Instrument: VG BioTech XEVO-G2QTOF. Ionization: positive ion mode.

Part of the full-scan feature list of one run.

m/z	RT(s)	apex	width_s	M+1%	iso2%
421.337	658	3.6e2	1	-	-
526.429	658	8.9e2	2	-	-
438.379	658	6.8e2	1	28	-
591.394	658	4.0e2	2	-	-
465.379	658	4.0e2	2	-	-
295.227	658	3.7e2	4	-	-
607.292	658	4.9e2	1	-	-
658.513	658	3.6e2	1	-	-
482.402	658	7.9e2	2	-	-
415.280	658	7.5e2	3	-	-
333.300	659	5.9e2	2	-	-
459.303	659	7.2e2	1	-	-
549.173	659	5.1e2	1	-	-
526.439	659	5.0e2	1	48	-
284.266	659	9.6e2	4	-	-
503.336	659	7.4e2	1	-	-
391.284	659	4.2e2	1	-	-
153.138	659	4.1e2	1	-	-
149.023	659	1.0e3	12	-	-
255.229	659	5.1e2	2	-	-
295.223	659	3.5e2	1	-	-
224.166	659	1.0e3	1	-	-
422.371	659	4.9e2	1	-	-
598.633	659	4.5e2	2	-	-
297.245	659	4.5e2	2	-	-
595.287	659	3.7e2	2	29	-
394.353	659	3.6e2	2	-	-
187.127	659	3.6e2	1	-	-
721.364	659	7.5e2	1	43	-
607.273	659	4.2e2	1	-	-
255.231	660	5.4e2	1	-	-
249.258	660	3.8e2	2	-	-
179.072	660	3.7e2	1	-	-
465.386	660	3.5e2	0	-	-
179.067	660	4.1e2	2	-	-
675.264	660	6.6e2	2	-	-
722.385	660	4.0e2	1	-	-
675.253	660	7.4e2	1	-	-
654.324	660	4.9e2	2	38	-
333.298	660	5.9e2	2	-	-
